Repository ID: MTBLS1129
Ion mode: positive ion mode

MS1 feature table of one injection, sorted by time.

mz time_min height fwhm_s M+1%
267.029 1.91 1.3e4 3 -
93.070 1.91 1.2e4 2 -
77.038 1.91 9.5e3 2 -
204.032 1.91 9.5e3 2 -
333.990 1.91 9.4e3 3 -
621.333 1.91 9.2e3 2 -
188.068 1.91 9.0e3 3 -
302.000 1.91 8.8e3 3 -
120.870 1.91 8.0e3 1 -
572.137 1.91 7.6e3 2 -
234.059 1.91 7.1e3 3 27
453.064 1.91 5.8e3 2 -
117.057 1.91 5.8e3 3 -
391.095 1.91 5.1e3 2 -
272.021 1.91 3.4e3 2 -
210.051 1.91 4.4e3 3 -
439.596 1.92 4.5e3 2 -
589.137 1.92 7.8e3 2 -
279.096 1.92 7.6e3 4 -
314.184 1.92 5.3e3 2 35
314.045 1.92 3.5e3 2 -
306.051 1.93 7.8e3 2 -
573.143 1.93 5.3e3 2 -
438.606 1.93 4.9e3 2 73
357.252 1.93 1.5e4 3 -
479.288 1.93 1.3e4 2 54
490.279 1.93 1.1e4 3 51
329.205 1.93 7.8e3 2 -
336.070 1.93 5.9e3 1 -
329.457 1.93 4.8e3 2 -
272.169 1.93 4.3e3 3 -
244.165 1.94 2.2e4 2 -
472.282 1.94 1.9e4 2 43
357.248 1.94 1.6e4 3 18
179.128 1.94 8.4e3 2 20
491.272 1.94 6.0e3 3 51
440.088 1.94 4.8e3 3 45
498.272 1.94 3.6e3 3 60
207.639 1.94 3.6e3 2 -
459.067 1.94 3.6e3 2 -
483.273 1.94 1.9e4 2 50
443.771 1.94 6.3e3 2 54
494.265 1.94 5.4e3 2 54
331.198 1.94 4.9e3 2 -
309.186 1.94 4.3e3 2 -
502.249 1.94 4.2e3 2 -
218.977 1.94 3.9e3 5 -
454.763 1.94 3.8e3 2 51
308.684 1.94 3.5e3 2 -
593.299 1.95 1.4e4 2 29
386.686 1.95 4.5e3 2 -
459.600 1.95 3.7e3 1 -
364.706 1.96 8.3e3 2 53
236.070 1.96 7.9e3 3 -
240.102 1.96 1.1e4 2 -
352.190 1.96 4.3e3 2 -
250.093 1.97 1.7e4 2 -
295.164 1.97 1.0e4 1 -
335.514 1.97 9.6e3 2 48
342.166 1.97 6.8e3 2 -
346.966 1.97 6.4e3 2 38
347.213 1.97 5.6e3 2 -
574.128 1.97 2.4e4 2 18
552.735 1.97 7.7e3 2 26
315.548 1.97 4.4e3 2 -
530.751 1.97 4.2e3 2 62
409.894 1.97 3.4e3 1 -
306.543 1.98 9.1e3 2 -
502.767 1.98 8.0e3 2 57
590.123 1.98 6.2e3 2 -
541.744 1.98 3.9e3 2 -
348.163 1.98 3.6e3 3 49
350.704 1.98 1.8e4 2 33
509.221 1.98 1.6e4 2 43
430.204 1.98 1.2e4 2 37
285.134 1.98 1.1e4 1 39
427.195 1.98 8.3e3 2 40
328.696 1.98 8.0e3 2 53
419.212 1.98 6.8e3 2 40
498.230 1.98 5.8e3 2 47
328.136 1.98 4.6e3 2 -
393.717 1.98 4.3e3 2 -
431.218 1.98 4.1e3 2 -
452.094 1.98 4.1e3 2 38
305.088 1.98 3.9e3 2 -
337.809 1.98 3.6e3 2 -
506.214 1.98 3.5e3 2 -
487.240 1.99 1.0e4 2 50
520.216 1.99 4.2e3 2 -
320.163 1.99 3.6e3 2 -
416.548 2.00 6.7e3 1 -
358.700 2.00 6.2e3 3 -
272.166 2.00 6.0e3 5 -
272.933 2.00 5.1e3 10 -
473.261 2.00 4.3e3 1 -
364.874 2.01 1.2e4 2 -
600.348 2.01 7.1e3 2 -
365.213 2.01 6.2e3 2 -
398.205 2.01 5.3e3 2 -
255.945 2.01 1.1e4 28 -
